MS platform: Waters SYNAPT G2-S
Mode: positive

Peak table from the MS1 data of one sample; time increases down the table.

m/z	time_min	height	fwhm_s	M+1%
372.237	4.34	1.7e3	9	22
209.154	4.34	1.4e3	5	-
367.174	4.34	1.1e3	6	-
301.072	4.34	9.3e2	6	-
408.170	4.34	8.2e2	8	-
270.170	4.34	7.0e2	5	23
130.050	4.34	6.2e2	8	-
135.081	4.34	5.4e2	6	-
231.136	4.34	5.1e2	8	-
221.153	4.34	4.1e2	15	-
288.182	4.34	4.1e2	10	-
207.100	4.35	1.1e3	6	-
167.107	4.35	1.1e3	6	-
308.147	4.35	1.1e3	5	-
102.014	4.35	9.2e2	9	-
137.133	4.35	7.7e2	6	-
195.137	4.35	6.5e2	7	-
219.137	4.35	5.2e2	6	-
334.205	4.35	5.0e2	5	-
181.122	4.35	4.2e2	6	-
237.147	4.37	3.5e3	6	17
281.118	4.39	9.3e2	5	-
151.112	4.39	7.6e2	6	-
379.136	4.40	2.1e3	4	21
299.127	4.40	1.1e3	5	-
473.106	4.40	7.0e2	5	-
170.060	4.40	6.3e2	4	-
195.101	4.40	4.4e2	6	-
250.142	4.40	4.3e2	8	-
290.136	4.40	4.0e2	8	-
275.091	4.42	5.8e3	4	-
451.124	4.42	2.3e3	4	-
149.060	4.42	9.6e2	5	-
193.122	4.42	4.3e2	23	-
259.096	4.44	1.4e3	4	-
497.070	4.44	8.7e2	4	-
360.146	4.44	5.6e2	14	-
158.003	4.44	4.8e2	49	-
153.055	4.44	3.9e2	6	-
144.992	4.46	1.0e3	11	-
223.093	4.49	5.1e2	6	-
279.157	4.49	4.7e2	9	-
277.047	4.51	5.8e3	4	14
412.142	4.51	5.4e3	5	26
325.212	4.51	2.3e3	4	-
239.060	4.51	2.0e3	4	-
364.139	4.51	2.0e3	5	27
265.142	4.51	1.4e3	9	-
165.091	4.51	8.0e2	4	-
458.201	4.51	7.3e2	8	-
299.092	4.51	7.2e2	4	-
247.133	4.51	5.6e2	12	-
199.075	4.51	5.5e2	4	-
396.111	4.51	5.4e2	6	-
285.103	4.51	5.0e2	7	-
245.077	4.51	5.0e2	3	-
339.019	4.51	4.9e2	5	-
293.020	4.51	4.6e2	4	-
271.075	4.51	4.3e2	4	-
434.124	4.51	3.8e2	5	-
390.122	4.52	3.2e3	5	-
395.076	4.52	1.6e3	4	-
236.111	4.52	9.5e2	6	21
299.128	4.52	9.1e2	5	23
458.204	4.52	9.0e2	5	-
188.107	4.52	5.8e2	7	-
560.329	4.52	5.0e2	4	-
321.168	4.52	5.0e2	8	-
433.129	4.52	5.0e2	4	-
257.081	4.54	5.5e3	6	20
197.063	4.54	1.4e3	5	-
411.044	4.54	7.8e2	4	-
121.065	4.54	7.0e2	7	-
372.238	4.56	8.1e2	6	-
163.040	4.56	5.4e2	8	-
325.055	4.56	4.9e2	13	-
263.163	4.56	4.2e2	5	-
353.066	4.58	1.5e3	7	-
107.049	4.60	7.4e2	8	-
261.111	4.60	4.4e2	6	-
323.058	4.62	7.8e3	19	15
226.144	4.62	2.0e3	6	-
406.185	4.62	1.7e3	7	-
339.053	4.62	1.7e3	16	18
266.137	4.62	1.1e3	6	23
251.163	4.62	6.5e2	9	-
194.118	4.62	5.5e2	6	-
393.021	4.62	4.7e2	20	-
109.101	4.62	4.6e2	7	-
376.976	4.64	4.6e2	9	-
377.000	4.64	4.3e2	12	-
232.181	4.66	8.7e2	5	-
276.170	4.66	5.1e2	5	-
168.102	4.66	5.1e2	5	-
285.076	4.67	1.7e3	5	-
150.091	4.67	1.2e3	5	-
253.178	4.67	1.1e3	6	-
441.206	4.67	6.8e2	4	-
213.022	4.69	5.3e2	17	-
416.998	4.69	3.8e2	15	-
269.081	4.71	7.9e3	5	18
123.044	4.71	2.4e3	33	-
467.094	4.71	1.1e3	4	21
441.210	4.71	8.9e2	5	-
447.091	4.71	7.3e2	6	-
345.042	4.71	3.8e2	13	-
200.128	4.72	4.3e3	9	20
193.159	4.72	7.0e2	8	-
409.184	4.72	6.7e2	10	-
222.110	4.72	6.2e2	7	-
238.074	4.72	5.9e2	11	-
298.108	4.72	5.1e2	5	-
233.152	4.72	4.9e2	6	-
361.005	4.74	3.3e3	29	-
201.148	4.74	1.6e3	4	-
399.163	4.74	1.4e3	4	-
192.048	4.74	1.1e3	5	-
175.149	4.74	7.7e2	5	-
344.152	4.74	7.5e2	13	-
359.169	4.74	6.2e2	6	-
304.115	4.74	5.5e2	4	-
147.117	4.74	5.2e2	8	-
165.127	4.74	5.1e2	7	-
133.102	4.74	4.5e2	12	-
436.003	4.74	4.0e2	18	-
123.117	4.74	3.9e2	8	-
451.123	4.76	1.0e3	5	-
275.091	4.76	1.0e3	5	-
323.184	4.78	6.5e2	6	-
239.059	4.79	1.3e3	5	-
223.094	4.79	6.2e2	7	-
251.139	4.79	5.2e2	5	-
249.146	4.81	2.0e3	6	11
327.122	4.81	1.6e3	4	-
253.155	4.81	1.4e3	5	-
397.126	4.81	8.4e2	4	-
133.065	4.81	8.0e2	29	-
214.143	4.81	4.5e2	8	-
125.096	4.83	8.1e2	13	-
376.977	4.83	4.3e2	13	-
243.102	4.84	2.8e3	27	-
345.187	4.84	4.3e2	25	-
267.156	4.87	1.7e3	5	24
149.060	4.87	1.4e3	5	-
367.022	4.87	1.0e3	25	-
375.969	4.87	4.8e2	29	-
177.127	4.87	4.0e2	9	-
374.254	4.89	8.0e3	6	24
421.037	4.89	1.3e3	29	22
265.083	4.89	9.6e2	16	-
107.049	4.89	9.1e2	27	-
362.009	4.89	6.6e2	25	-
309.131	4.91	3.8e2	7	-
289.109	4.92	4.0e2	4	-
362.160	4.92	3.8e2	10	-
244.104	4.94	7.4e2	22	-
299.091	4.94	7.4e2	6	-
286.201	4.94	6.5e2	5	-
141.959	4.94	5.9e2	51	-
137.988	4.94	4.9e2	43	-
214.918	4.94	4.4e2	17	-
333.132	4.94	3.8e2	4	-
475.123	4.96	1.1e3	5	-
113.964	4.96	8.8e2	31	-
233.120	4.96	7.7e2	6	-
433.127	4.96	5.4e2	6	-
417.155	4.98	5.5e3	5	22
267.157	4.98	1.1e3	5	-
473.231	4.99	1.3e3	5	25
164.107	4.99	8.4e2	5	-
463.185	4.99	7.2e2	4	17
125.987	4.99	5.6e2	81	-
232.094	4.99	5.4e2	6	-
182.118	4.99	3.9e2	6	-
150.092	5.01	9.5e2	7	-
194.117	5.01	8.1e2	7	-
440.248	5.03	1.3e3	5	30
411.162	5.03	1.1e3	4	-
153.055	5.03	6.8e2	6	-
221.155	5.03	4.1e2	5	-
200.128	5.04	6.5e3	5	12
251.162	5.04	2.5e3	8	29
445.203	5.04	1.6e3	5	-
125.096	5.04	9.6e2	6	-
238.076	5.04	6.4e2	5	-
298.108	5.04	6.2e2	4	-
230.117	5.04	6.1e2	4	-
295.102	5.04	5.6e2	4	-
252.124	5.04	5.4e2	5	-
159.957	5.04	4.8e2	25	-
131.004	5.04	4.0e2	48	-
209.117	5.06	1.5e3	9	18
222.110	5.06	7.1e2	5	-
154.123	5.06	6.4e2	4	-
237.149	5.10	1.3e3	6	-
267.158	5.10	1.2e3	6	-
116.976	5.10	7.9e2	88	-
145.030	5.10	6.4e2	50	-
171.150	5.10	4.3e2	17	-
219.138	5.11	7.6e2	6	-
